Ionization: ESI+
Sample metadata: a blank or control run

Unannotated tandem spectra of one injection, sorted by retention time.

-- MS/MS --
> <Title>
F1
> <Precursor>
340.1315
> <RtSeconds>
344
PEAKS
256.8205:19, 296.1010:24, 297.1112:72, 325.1106:38, 340.1299:100

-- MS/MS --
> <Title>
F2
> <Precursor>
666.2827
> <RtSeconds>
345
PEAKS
151.0389:4, 151.0752:8, 152.0789:3, 203.1087:14, 217.0824:4
309.2032:13, 327.1608:12, 328.1624:5, 339.1229:13, 340.1313:100
341.1349:26, 622.0287:6, 663.4595:10, 664.4713:5

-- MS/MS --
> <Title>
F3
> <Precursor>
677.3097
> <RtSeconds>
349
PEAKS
151.0797:2, 159.0420:51, 160.0471:3, 203.1072:2, 213.0899:15
225.0901:2, 341.2671:3, 349.1419:52, 350.1438:16, 351.1572:100
352.1615:25, 353.1625:3, 367.1502:2, 385.1322:3, 400.3418:2
675.2902:2, 677.3071:67

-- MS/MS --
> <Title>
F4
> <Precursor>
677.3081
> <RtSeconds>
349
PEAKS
159.0426:62, 160.0465:4, 213.0890:26, 214.0927:6, 349.1429:47
350.1454:18, 351.1585:100, 352.1611:22, 353.1637:3, 675.2765:6
677.3075:62

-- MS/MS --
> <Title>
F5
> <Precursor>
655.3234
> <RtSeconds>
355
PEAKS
137.0595:100, 138.0637:6, 151.0766:5, 153.0529:8, 159.0808:25
173.0975:15, 175.0754:22, 176.0808:8, 177.0907:6, 191.1097:24
203.1067:9, 204.1129:7, 205.1225:95, 206.1273:21, 207.1026:17
297.1510:5, 320.7756:8, 463.2119:13, 464.2213:6

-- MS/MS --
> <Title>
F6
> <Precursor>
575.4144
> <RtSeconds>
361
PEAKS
159.1211:2, 213.1636:2, 395.3670:11, 413.3773:13, 414.3802:4
572.0312:5, 575.4125:100

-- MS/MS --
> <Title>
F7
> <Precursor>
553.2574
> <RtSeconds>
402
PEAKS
142.9379:24, 419.1849:4, 550.6285:41, 551.6310:20, 553.2545:100

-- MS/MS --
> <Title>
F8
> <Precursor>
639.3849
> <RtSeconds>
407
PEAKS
147.1201:3, 184.8903:4, 283.2664:4, 311.2955:5, 337.0247:16
338.0276:4, 365.1375:5, 393.0876:25, 394.0923:10, 449.1482:4
469.1189:7, 525.1824:39, 526.1933:5, 581.2449:100, 582.2432:29
583.2548:7, 637.3049:32, 639.3849:34

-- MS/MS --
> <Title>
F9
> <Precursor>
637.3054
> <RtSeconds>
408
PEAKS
147.1183:7, 239.0470:5, 337.0250:29, 338.0286:4, 393.0874:32
394.0899:6, 469.1197:8, 525.1802:35, 526.1852:10, 527.1877:2
581.2427:100, 582.2458:34, 583.2474:6, 637.3051:31

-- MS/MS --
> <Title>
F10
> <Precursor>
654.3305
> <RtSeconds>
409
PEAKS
203.1125:3, 205.1237:3, 337.0234:14, 391.1633:6, 393.0890:17
469.1202:4, 525.1823:28, 526.1809:10, 581.2440:100, 582.2469:38
583.2491:7, 637.3063:71, 638.3062:35, 639.3065:6

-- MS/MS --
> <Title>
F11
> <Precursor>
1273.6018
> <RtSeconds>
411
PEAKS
525.1823:4, 581.2429:59, 582.2455:14, 583.2547:5, 637.3062:100
638.3094:41, 639.3114:9, 640.3156:3, 659.2898:6, 660.2902:4

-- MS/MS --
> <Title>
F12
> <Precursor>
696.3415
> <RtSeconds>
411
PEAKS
337.0251:3, 524.5076:2, 525.1834:3, 526.1790:2, 581.2457:19
582.2535:5, 637.3019:9, 638.3118:4, 659.2869:100, 660.2901:22

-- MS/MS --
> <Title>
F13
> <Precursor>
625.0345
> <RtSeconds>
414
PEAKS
393.9713:3, 475.9954:2, 477.9904:4, 540.0065:11, 558.0183:4
622.0289:100, 623.0319:17

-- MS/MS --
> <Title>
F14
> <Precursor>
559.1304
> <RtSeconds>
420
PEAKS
191.0657:5, 557.3849:4, 559.1326:100

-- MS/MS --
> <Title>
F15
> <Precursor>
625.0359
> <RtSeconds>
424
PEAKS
393.9719:2, 475.9942:2, 477.9908:4, 540.0063:11, 558.0166:4
622.0286:100, 623.0313:17

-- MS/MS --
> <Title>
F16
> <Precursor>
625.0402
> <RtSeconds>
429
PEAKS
393.9720:2, 475.9934:2, 477.9902:4, 540.0063:11, 558.0166:4
622.0290:100, 623.0323:18

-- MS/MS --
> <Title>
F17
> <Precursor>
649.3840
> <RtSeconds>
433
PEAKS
135.9739:6, 613.4076:63, 614.4108:21, 649.3860:100

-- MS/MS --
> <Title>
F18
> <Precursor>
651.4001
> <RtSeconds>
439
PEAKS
203.0538:3, 615.4241:100, 616.4265:35, 617.4351:9, 649.4080:3
651.3989:77

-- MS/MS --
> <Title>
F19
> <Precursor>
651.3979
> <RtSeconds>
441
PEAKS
371.1564:8, 613.4129:16, 614.3993:4, 615.4213:100, 616.4275:41
617.4384:6, 648.4609:4, 649.3839:29, 651.3948:73

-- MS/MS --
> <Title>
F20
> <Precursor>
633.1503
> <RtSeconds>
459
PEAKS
184.8896:4, 223.0702:5, 299.0594:3, 356.0764:3, 357.0770:8
358.0615:3, 633.1490:100

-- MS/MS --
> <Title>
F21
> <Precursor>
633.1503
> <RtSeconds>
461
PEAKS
73.0465:1, 149.0467:2, 207.0340:1, 223.0637:3, 224.0645:1
225.0620:3, 226.0403:1, 268.9987:1, 281.0499:1, 283.0447:1
284.8163:1, 285.0130:1, 286.0093:1, 287.0088:2, 299.0724:1
343.0146:1, 355.0737:5, 356.0739:2, 357.0691:5, 358.0732:1
359.0261:1, 360.0294:1, 361.0405:1, 372.1030:1, 373.0908:1
430.0904:1, 431.0857:1, 633.1499:100

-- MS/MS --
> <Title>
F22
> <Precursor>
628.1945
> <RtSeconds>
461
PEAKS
147.0709:6, 149.0489:18, 184.8917:10, 223.0645:54, 224.0649:15
225.0434:26, 267.0016:25, 267.9935:7, 281.0530:24, 282.0521:13
285.0099:32, 286.0150:9, 297.0880:10, 299.0603:53, 300.0630:24
341.0186:14, 342.0210:9, 355.0717:100, 356.0759:33, 357.0693:23
359.0309:23, 360.0310:10, 371.1019:18, 372.1010:11, 373.0967:8
429.0902:11, 430.0904:6, 625.0380:29

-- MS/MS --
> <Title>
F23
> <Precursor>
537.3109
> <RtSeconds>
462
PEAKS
184.8891:3, 256.2717:6, 282.2824:14, 283.2874:3, 299.3095:3
311.2956:3, 537.3104:100

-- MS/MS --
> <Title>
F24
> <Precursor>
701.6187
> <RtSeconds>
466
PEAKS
105.0725:7, 131.0850:10, 159.1155:5, 184.0751:30, 271.2025:6
355.2945:7, 356.3090:5, 384.3278:100, 385.3293:28, 386.3285:5
401.3503:37, 402.3519:13, 665.5969:25, 666.6017:17, 667.6011:6
699.4458:6

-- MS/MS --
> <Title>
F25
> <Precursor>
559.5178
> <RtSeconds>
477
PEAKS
184.8889:3, 559.5179:100

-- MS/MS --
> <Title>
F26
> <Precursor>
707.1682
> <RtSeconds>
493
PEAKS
132.9938:2, 184.0727:6, 184.8885:2, 223.0629:3, 266.9984:2
268.9964:2, 285.0071:4, 287.0189:2, 301.0647:2, 313.2751:2
355.0704:4, 356.0695:3, 357.0694:8, 361.0312:2, 373.1034:2
430.0906:2, 431.0909:3, 534.5233:2, 536.5360:7, 537.5495:2
705.6119:2, 707.1676:100

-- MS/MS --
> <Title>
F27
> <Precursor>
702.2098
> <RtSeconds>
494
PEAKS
147.0661:7, 149.0451:8, 167.0570:8, 184.0749:11, 207.0336:15
223.0655:40, 224.0665:9, 225.0419:9, 267.0019:13, 281.0532:21
282.0509:8, 285.0086:14, 286.0147:6, 287.0056:6, 299.0638:35
300.0594:8, 341.0163:16, 342.0218:8, 355.0698:100, 356.0722:33
357.0681:24, 359.0291:26, 360.0286:8, 361.0304:14, 371.1028:17
372.1024:16, 429.0920:21, 430.0884:10

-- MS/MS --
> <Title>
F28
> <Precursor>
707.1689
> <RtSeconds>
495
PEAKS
184.0733:2, 184.8922:1, 223.0651:2, 224.0677:1, 225.0409:1
225.0624:1, 266.9979:1, 269.0016:1, 282.0546:1, 283.0470:1
285.0119:2, 286.0192:1, 287.0103:1, 300.0639:1, 301.0587:2
342.0216:1, 355.0714:4, 356.0729:3, 357.0720:4, 359.0283:3
360.0266:1, 361.0339:1, 373.0959:1, 429.0851:1, 431.0877:1
536.5371:4, 537.5496:1, 707.1689:100

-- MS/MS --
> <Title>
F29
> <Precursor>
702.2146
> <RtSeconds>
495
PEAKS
149.0470:11, 184.0733:11, 223.0636:35, 224.0635:8, 225.0446:14
266.9982:15, 281.0514:32, 282.0512:8, 285.0073:23, 286.0096:6
287.0125:14, 297.0807:12, 299.0625:42, 300.0622:11, 341.0180:25
342.0184:7, 343.0149:10, 355.0704:100, 356.0699:39, 357.0692:12
359.0307:33, 360.0272:14, 371.1006:23, 372.1007:13, 373.0930:10
429.0866:26, 430.0852:8, 445.1252:14

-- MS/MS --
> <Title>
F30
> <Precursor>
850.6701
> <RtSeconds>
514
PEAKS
656.6362:5, 850.6720:100

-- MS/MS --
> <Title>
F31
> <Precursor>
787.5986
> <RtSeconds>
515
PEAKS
101.0957:5, 148.0056:7, 187.0384:100, 188.0398:16, 205.0407:5
486.2640:6, 488.2771:6, 502.2530:8, 623.5489:18, 624.5627:12
625.5515:5, 783.8796:8, 784.1972:9, 785.5835:6, 786.0045:9
787.6007:65

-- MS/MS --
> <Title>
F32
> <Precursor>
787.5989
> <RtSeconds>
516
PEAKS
148.0050:7, 187.0377:100, 188.0385:15, 205.0455:7, 486.2670:8
487.2683:4, 488.2893:9, 502.2578:4, 623.5511:13, 624.5628:6
783.8677:5, 784.5526:5, 785.4457:5, 785.5215:8, 785.5864:4
785.6522:5, 787.5974:52

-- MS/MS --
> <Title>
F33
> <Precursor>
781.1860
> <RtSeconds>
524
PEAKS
223.0632:3, 224.0680:2, 225.0444:2, 281.0517:3, 282.0540:2
283.0505:2, 285.0089:1, 286.0107:2, 287.0082:1, 299.0635:4
300.0657:2, 301.0560:2, 341.0163:2, 343.0127:2, 355.0711:6
356.0685:5, 357.0700:8, 358.0703:3, 359.0285:2, 360.0317:2
362.0252:1, 371.1019:3, 372.1023:2, 373.1059:1, 429.0822:1
430.0884:2, 431.0884:2, 781.1873:100

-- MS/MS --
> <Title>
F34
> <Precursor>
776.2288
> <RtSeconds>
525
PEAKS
73.0467:6, 149.0457:12, 167.0560:7, 223.0652:31, 224.0667:7
225.0463:9, 267.0009:10, 281.0520:22, 285.0110:13, 286.0122:6
297.0829:10, 299.0637:35, 300.0617:8, 341.0193:17, 342.0180:6
355.0706:100, 356.0711:32, 357.0694:17, 359.0292:21, 360.0288:9
361.0274:6, 371.1017:33, 372.1057:13, 373.0971:8, 429.0887:18
430.0888:12, 445.1247:8, 503.1118:6

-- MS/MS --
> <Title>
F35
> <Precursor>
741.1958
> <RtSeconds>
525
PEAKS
73.0484:11, 147.0664:33, 149.0459:32, 167.0584:12, 207.0341:16
221.0878:23, 225.0450:18, 239.0941:14, 281.0521:63, 282.0519:19
283.0501:10, 285.0122:15, 299.0630:100, 300.0625:25, 301.0593:13
326.9716:13, 341.0198:32, 342.0170:7, 343.0144:12, 344.9771:19
355.0717:22, 356.0726:10, 359.0298:51, 360.0313:22, 415.0367:32
416.0404:20, 429.0861:18, 503.1059:8

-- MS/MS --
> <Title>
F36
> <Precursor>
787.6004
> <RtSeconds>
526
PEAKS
148.0036:3, 187.0377:100, 188.0402:12, 205.0465:5, 233.1797:3
284.8127:3, 385.1894:3, 486.2634:9, 487.2710:4, 488.2960:3
619.5280:3, 623.5529:11, 624.5550:7, 784.1864:99, 785.1876:81
785.5750:3, 785.6488:4, 787.6006:44

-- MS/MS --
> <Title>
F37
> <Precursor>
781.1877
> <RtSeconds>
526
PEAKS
73.0469:1, 148.0043:3, 149.0447:1, 187.0360:1, 207.0408:1
223.0624:3, 225.0440:2, 235.1318:1, 266.9972:2, 268.9951:2
281.0538:4, 282.0541:2, 283.0500:2, 285.0140:3, 299.0648:2
300.0670:2, 301.0593:3, 341.0214:2, 342.0186:2, 355.0726:5
356.0723:6, 357.0702:8, 358.0705:3, 359.0250:4, 361.0267:4
371.1002:4, 431.0840:2, 781.1881:100

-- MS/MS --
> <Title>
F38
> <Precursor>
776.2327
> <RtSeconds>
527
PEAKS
148.0047:9, 149.0463:17, 162.9076:18, 223.0650:39, 224.0626:11
225.0472:21, 267.0004:14, 281.0519:34, 282.0457:14, 284.8125:9
285.0089:34, 286.0148:10, 297.0817:16, 299.0620:57, 300.0609:13
301.0626:12, 341.0182:14, 355.0714:100, 356.0710:32, 357.0676:26
358.0709:13, 359.0318:46, 360.0305:17, 361.0262:10, 371.0996:44
372.1015:18, 429.0923:19, 445.1198:15

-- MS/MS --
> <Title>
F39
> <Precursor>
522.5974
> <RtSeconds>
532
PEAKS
95.0874:5, 121.1033:5, 190.9029:17, 522.5950:100

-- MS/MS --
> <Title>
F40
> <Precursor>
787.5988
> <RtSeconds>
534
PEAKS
148.0033:5, 187.0371:100, 188.0398:12, 189.0477:3, 190.9027:2
284.8157:6, 453.3323:3, 486.2639:4, 623.5527:9, 624.5537:4
784.1730:4, 785.1713:2, 785.6634:2, 787.5977:41

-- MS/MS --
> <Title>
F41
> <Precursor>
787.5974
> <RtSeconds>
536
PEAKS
87.0461:3, 99.0786:3, 115.0766:2, 148.0022:3, 157.1043:2
187.0374:100, 188.0422:21, 205.0457:6, 284.8129:5, 285.8139:2
385.2362:2, 415.1949:2, 486.2660:4, 487.2596:3, 509.0019:2
623.5530:13, 624.5623:5, 784.1918:3, 784.9520:3, 785.1733:4
785.5344:3, 787.6006:70

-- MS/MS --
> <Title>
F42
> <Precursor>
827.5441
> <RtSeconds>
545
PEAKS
190.9018:8, 264.2706:4, 521.2511:8, 547.2328:4, 548.2394:23
549.2508:100, 550.2543:33, 551.2548:6, 660.5764:4, 663.5351:25
664.4977:4, 664.5292:6, 827.5499:45

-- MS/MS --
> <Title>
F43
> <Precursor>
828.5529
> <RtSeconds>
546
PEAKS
190.9046:5, 233.1727:3, 521.2573:8, 548.2377:15, 549.2492:100
550.2550:34, 551.2593:11, 661.5936:3, 663.5331:32, 664.5324:9
799.5366:3, 800.5537:4, 826.5415:6, 828.5464:25

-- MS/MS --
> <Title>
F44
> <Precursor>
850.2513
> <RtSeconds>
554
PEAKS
149.0455:5, 167.0547:5, 207.0312:4, 223.0644:21, 224.0636:5
225.0441:9, 267.0015:9, 281.0501:19, 285.0127:16, 297.0884:6
299.0627:28, 300.0632:6, 301.0628:5, 341.0188:20, 342.0172:5
355.0701:100, 356.0710:38, 357.0690:21, 359.0292:23, 360.0310:8
371.0998:40, 372.1012:17, 373.0995:9, 415.0380:7, 429.0876:25
430.0903:13, 431.0865:6, 445.1190:12

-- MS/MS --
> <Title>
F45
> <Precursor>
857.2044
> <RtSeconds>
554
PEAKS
124.0824:2, 190.9013:3, 224.0670:2, 225.0622:3, 283.0489:3
287.0105:3, 299.0900:3, 301.0618:3, 341.0138:2, 355.0737:8
356.0729:8, 357.0693:8, 358.0683:8, 359.0358:3, 359.0734:3
360.0370:3, 361.0345:4, 372.0974:2, 373.0999:3, 430.0930:3
855.2041:100, 857.2057:69

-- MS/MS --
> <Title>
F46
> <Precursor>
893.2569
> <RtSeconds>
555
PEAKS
147.0679:8, 149.0457:6, 167.0557:12, 221.0874:12, 223.0657:14
225.0441:6, 239.0981:8, 266.9970:4, 281.0522:13, 282.0534:5
285.0108:10, 297.0858:4, 299.0623:24, 300.0639:5, 301.0622:5
341.0182:12, 355.0711:100, 356.0703:25, 357.0692:21, 359.0286:21
360.0348:5, 371.0976:22, 415.0386:7, 429.0876:16, 430.0885:14
431.0861:7, 445.1232:6, 446.1156:5

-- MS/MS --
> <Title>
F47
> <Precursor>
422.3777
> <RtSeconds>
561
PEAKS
95.0873:3, 134.0964:6, 148.1117:8, 149.1173:3, 321.1429:8
322.1503:3, 336.2713:15, 337.2743:7, 350.2857:4, 351.2922:3
422.3788:100

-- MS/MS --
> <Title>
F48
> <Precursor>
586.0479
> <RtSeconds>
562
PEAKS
121.1044:4, 125.9925:5, 274.9327:4, 311.9435:4, 393.9729:8
411.9787:4, 413.9760:4, 455.9909:12, 475.9922:13, 558.0161:100
559.0170:10, 583.4622:4, 584.5399:6, 586.0466:44

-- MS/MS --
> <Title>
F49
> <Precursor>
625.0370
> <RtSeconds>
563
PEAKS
393.9711:3, 475.9947:2, 477.9892:4, 540.0065:11, 558.0173:4
622.0289:100, 623.0317:17

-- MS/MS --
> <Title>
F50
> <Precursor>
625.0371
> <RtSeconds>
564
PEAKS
393.9714:2, 475.9941:2, 477.9894:4, 540.0063:11, 558.0175:4
622.0291:100, 623.0318:18

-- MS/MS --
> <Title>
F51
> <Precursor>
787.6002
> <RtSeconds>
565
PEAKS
187.0370:100, 188.0419:10, 205.0479:3, 623.5605:5, 624.5598:4
787.6000:42
